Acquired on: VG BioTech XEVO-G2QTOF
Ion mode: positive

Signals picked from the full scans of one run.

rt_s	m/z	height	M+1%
375	611.184	2.6e2	-
375	579.282	2.4e2	-
375	612.206	2.4e2	-
375	442.160	1.5e2	-
375	652.211	1.3e2	-
375	603.263	1.2e2	-
375	81.068	8.0e1	-
407	123.117	1.1e2	-
407	1139.537	9.3e1	-
407	816.436	7.1e1	-
438	136.077	6.2e2	-
438	200.995	2.6e2	-
438	511.298	2.3e2	-
438	223.070	1.5e2	-
438	1170.465	1.4e2	-
438	155.994	9.7e1	-
438	589.267	7.3e1	-
469	279.124	4.9e2	-
469	470.174	4.8e2	-
469	261.575	4.4e2	-
469	89.508	4.0e2	-
469	1135.532	2.4e2	-
469	503.131	1.4e2	-
469	283.097	1.2e2	-
469	131.534	8.1e1	-
500	111.522	2.9e2	-
500	442.176	2.5e2	-
500	139.990	2.3e2	-
500	1168.487	2.2e2	-
500	595.219	1.8e2	-
531	1133.520	5.4e2	-
531	1164.488	2.9e2	-
531	555.266	1.3e2	-
531	159.970	1.2e2	-
531	355.068	8.6e1	-
562	90.508	6.0e2	-
562	171.148	4.7e2	-
562	282.599	4.4e2	-
562	338.202	2.7e2	-
562	91.507	2.5e2	-
562	471.172	1.9e2	-
562	153.013	1.8e2	-
562	112.520	1.4e2	-
562	1212.489	1.0e2	-
593	111.020	3.4e3	-
593	112.018	1.2e3	-
593	503.143	4.8e2	-
593	1167.446	3.7e2	-
593	394.224	3.4e2	-
593	113.020	2.2e2	-
593	338.191	1.7e2	-
593	196.023	1.6e2	-
593	451.096	9.9e1	-
593	449.232	9.9e1	-
624	179.068	9.0e1	-
655	146.064	2.4e2	-
655	139.985	2.3e2	-
655	318.187	2.0e2	-
655	172.958	1.4e2	-
655	556.498	1.3e2	-
655	179.988	1.3e2	-
655	520.246	9.2e1	-
687	279.120	6.9e2	-
687	178.990	6.9e2	-
687	376.203	3.2e2	-
687	580.241	1.6e2	-
687	1135.500	1.1e2	105
718	338.342	1.9e3	-
718	511.274	9.6e2	-
718	169.978	6.5e2	-
718	218.155	3.4e2	-
718	1167.480	3.3e2	-
718	147.929	3.2e2	-
718	481.128	3.1e2	-
718	321.319	2.8e2	-
718	193.099	1.4e2	-
718	206.096	8.6e1	-
749	223.988	5.2e2	-
749	481.100	1.5e2	-
749	141.984	1.5e2	-
